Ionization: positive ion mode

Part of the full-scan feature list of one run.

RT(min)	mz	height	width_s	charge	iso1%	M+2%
5.22	111.985	4.9e1	7	-	-	-
5.22	105.037	3.8e1	3	-	-	-
5.25	149.051	3.6e1	3	-	-	-
5.29	159.972	4.1e1	40	-	-	-
5.29	111.988	3.8e1	12	-	-	-
5.31	182.981	5.5e1	11	-	-	-
5.32	747.321	6.3e1	4	-	-	-
5.34	839.334	9.0e1	4	1	61	-
5.40	502.173	4.2e1	3	-	-	-
5.41	207.071	8.7e1	5	1	16	-
5.41	369.123	7.3e1	4	-	-	-
5.42	592.179	1.9e2	4	1	48	-
5.42	1202.382	1.1e2	3	1	56	-
5.42	624.223	6.9e1	3	-	-	-
5.42	441.061	3.7e1	3	-	-	-
5.43	692.100	4.3e1	3	-	-	-
5.49	524.180	5.5e1	4	-	-	-
5.50	154.995	6.4e1	37	-	-	-
5.50	172.000	4.1e1	6	-	-	-
5.64	111.987	3.8e1	9	-	-	-
5.66	182.983	5.0e1	3	-	-	-
5.68	111.990	4.2e1	5	-	-	-
5.70	202.133	7.5e1	4	-	-	-
5.70	159.974	3.6e1	5	-	-	-
5.73	777.332	4.5e1	5	-	-	-
5.73	647.114	4.3e1	3	-	-	-
5.73	207.166	3.7e1	5	-	-	-
5.74	646.102	4.7e1	5	-	-	-
5.74	309.230	3.6e1	3	-	-	-
5.75	809.323	1.1e2	6	-	-	-
5.76	207.072	7.5e1	5	-	-	-
5.76	351.111	5.1e1	5	-	-	-
5.76	182.982	4.8e1	4	-	-	-
5.78	810.326	5.9e1	5	-	-	-
5.80	186.965	9.8e1	4	-	-	-
5.80	159.969	3.6e1	14	-	-	-
5.82	111.985	4.5e1	9	-	-	-
5.82	169.985	3.7e1	9	-	-	-
5.83	102.017	5.4e1	25	-	-	-
5.83	154.994	6.6e1	31	-	-	-
5.83	182.983	5.1e1	4	-	-	-
5.85	111.987	4.2e1	16	-	-	-
5.88	238.118	2.0e2	5	1	18	-
5.88	502.086	8.0e1	6	-	-	-
5.88	420.157	6.2e1	6	-	-	-
5.88	516.076	6.0e1	7	-	-	-
5.88	1026.180	4.5e1	4	-	-	-
5.89	422.131	1.6e2	5	-	-	-
5.89	414.163	1.4e2	4	1	17	-
5.89	531.041	1.0e2	4	-	-	-
5.89	478.126	9.7e1	5	-	-	-
5.89	449.087	5.2e1	5	-	-	-
5.89	535.045	5.1e1	6	-	-	-
5.89	899.254	5.0e1	5	1	43	-
5.89	979.194	4.1e1	4	-	-	-
5.89	972.274	3.6e1	5	-	-	-
5.89	422.127	1.8e2	6	1	22	-
5.89	766.141	8.3e1	4	1	41	-
5.89	955.242	6.8e1	4	-	-	-
5.89	891.274	4.5e1	4	-	-	-
5.89	186.135	4.2e1	6	-	-	-
5.90	202.132	1.6e2	6	-	-	-
5.90	252.116	1.3e2	7	1	20	-
5.90	531.049	9.7e1	3	-	-	-
5.90	536.040	9.0e1	4	-	-	-
5.90	524.134	7.9e1	5	1	29	-
5.90	454.087	6.1e1	5	-	-	-
5.90	170.106	5.4e1	6	-	-	-
5.90	582.024	3.8e1	3	-	-	-
5.90	573.051	3.6e1	5	-	-	-
5.91	434.078	1.4e2	5	1	25	-
5.96	635.265	4.3e1	3	-	-	-
5.97	156.973	3.8e1	5	-	-	-
6.04	111.984	4.2e1	2	-	-	-
6.05	368.197	3.9e1	5	-	-	-
6.11	102.016	4.6e1	11	-	-	-
6.13	182.984	6.6e1	4	-	-	-
6.15	543.210	4.2e1	6	-	-	-
6.16	102.019	4.3e1	11	-	-	-
6.16	171.998	3.8e1	67	-	-	-
6.17	575.176	9.7e1	14	1	38	-
6.20	159.971	4.1e1	20	-	-	-
6.22	182.981	6.5e1	16	-	-	-
6.30	154.997	6.8e1	9	-	-	-
6.33	543.210	1.2e2	7	1	22	-
6.33	596.125	4.8e1	4	-	-	-
6.34	525.201	9.1e1	7	-	-	-
6.36	111.985	4.7e1	6	-	-	-
6.44	111.988	4.8e1	30	-	-	-
6.45	110.021	4.5e1	4	-	-	-
6.49	128.957	1.1e2	42	-	-	-
6.55	182.987	5.9e1	5	-	-	-
6.55	186.963	1.2e2	113	-	-	-
6.55	102.017	5.9e1	25	-	-	-
6.59	159.971	4.3e1	23	-	-	-
6.67	159.970	4.1e1	12	-	-	-
6.68	156.974	3.8e1	10	-	-	-
6.75	130.013	7.6e1	84	-	-	-
6.77	182.984	5.3e1	6	-	-	-
6.77	156.978	3.7e1	8	-	-	-
6.80	154.994	7.1e1	37	-	-	-
6.80	102.020	4.9e1	6	-	-	-
6.83	186.965	1.2e2	2	-	-	-
6.87	159.973	4.2e1	6	-	-	-
6.90	182.980	6.7e1	9	-	-	-
6.91	158.008	1.2e2	124	-	-	-
6.91	102.018	5.1e1	13	-	-	-
6.91	159.970	3.7e1	3	-	-	-
7.03	169.981	3.6e1	5	-	-	-
7.06	128.957	1.1e2	241	-	-	-
7.08	111.987	5.1e1	38	-	-	-
7.09	182.980	6.5e1	3	-	-	-
7.14	156.977	3.6e1	7	-	-	-
7.18	182.980	7.0e1	5	-	-	-
7.20	102.020	4.6e1	6	-	-	-
7.20	171.996	4.1e1	5	-	-	-
7.25	130.972	1.5e2	296	1	8	-
7.31	226.185	3.8e1	8	-	-	-
7.31	159.973	4.3e1	18	-	-	-
7.33	158.009	1.2e2	291	-	-	-
7.36	182.982	6.4e1	7	-	-	-
7.36	172.000	4.6e1	57	-	-	-
7.37	169.984	4.3e1	71	-	-	-
7.44	154.995	8.0e1	68	-	-	-
7.47	156.976	3.9e1	7	-	-	-
7.53	102.017	5.1e1	24	-	-	-
7.55	139.995	3.6e1	5	-	-	-
7.63	182.979	6.9e1	4	-	-	-
7.64	182.984	7.8e1	10	-	-	-
7.64	159.973	4.7e1	14	-	-	-
7.66	111.988	5.3e1	21	-	-	-
7.67	139.991	4.1e1	24	-	-	-
7.71	156.974	4.2e1	8	-	-	-
7.80	102.019	4.8e1	6	-	-	-
7.81	159.972	4.9e1	43	-	-	-
7.81	169.985	4.2e1	17	-	-	-
7.81	156.973	3.7e1	3	-	-	-
7.84	182.983	6.2e1	7	-	-	-
7.87	169.986	4.0e1	15	-	-	-
7.96	156.980	3.6e1	5	-	-	-
7.97	317.057	4.5e1	12	-	-	-
7.98	482.226	9.6e1	8	-	-	-
7.99	335.062	6.3e1	6	-	-	-
7.99	519.117	4.9e1	5	-	-	-
8.00	518.115	7.7e1	14	-	-	-
8.00	111.990	4.3e1	4	-	-	-
8.01	130.013	8.0e1	271	-	-	-
8.08	154.996	7.3e1	23	-	-	-
8.09	182.982	7.8e1	19	-	-	-
8.12	156.976	3.9e1	12	-	-	-
8.13	482.225	4.5e1	10	-	-	-
8.18	169.987	3.7e1	3	-	-	-
8.19	186.964	1.4e2	70	-	-	-
8.23	228.204	7.9e1	9	-	-	-
8.23	169.983	3.6e1	10	-	-	-
8.30	172.001	3.7e1	3	-	-	-
8.34	184.987	4.1e1	6	-	-	-
8.40	102.017	5.4e1	3	-	-	-
8.42	169.987	4.1e1	13	-	-	-
8.44	159.975	3.6e1	8	-	-	-
8.49	387.188	5.4e1	4	-	-	-
8.53	171.998	3.9e1	7	-	-	-
8.56	154.995	7.0e1	6	-	-	-
8.56	184.992	3.7e1	16	-	-	-
8.57	182.980	6.9e1	4	-	-	-
8.64	102.020	4.7e1	4	-	-	-
8.67	159.973	4.4e1	10	-	-	-
8.71	182.983	7.1e1	13	-	-	-
8.74	171.999	3.8e1	28	-	-	-
8.75	102.017	3.9e1	18	-	-	-
8.82	141.966	1.1e2	44	-	-	-
8.82	154.995	7.3e1	8	-	-	-
8.84	159.969	3.7e1	6	-	-	-
8.85	156.979	4.5e1	8	-	-	-
8.88	139.992	4.3e1	11	-	-	-
8.88	169.984	4.1e1	14	-	-	-
8.89	159.974	3.6e1	4	-	-	-
8.90	111.988	5.3e1	101	-	-	-
8.90	675.267	8.1e1	7	-	-	-
8.91	676.279	3.8e1	4	-	-	-
8.96	121.069	1.5e2	14	-	-	-
8.96	425.140	8.4e1	12	-	-	-
8.96	281.108	7.3e1	12	-	-	-
8.96	487.106	7.1e1	10	-	-	-
8.96	369.178	6.7e1	6	-	-	-
8.96	474.252	1.7e2	4	1	35	-
8.96	466.226	1.3e2	9	1	35	10
8.96	488.270	7.2e1	9	-	-	-
8.96	826.268	3.8e1	5	-	-	-
8.97	267.129	1.5e2	11	1	21	-
8.97	432.242	9.5e1	9	-	-	-
8.97	366.049	4.7e1	7	-	-	-
8.98	466.229	1.4e2	4	1	33	9
8.98	409.166	7.9e1	16	-	-	-
9.00	419.233	1.0e2	13	-	-	-
9.03	154.990	7.1e1	3	-	-	-
9.04	169.986	3.6e1	12	-	-	-
9.06	102.018	3.9e1	7	-	-	-
9.06	156.974	3.7e1	4	-	-	-
9.07	474.252	1.3e2	8	-	-	-
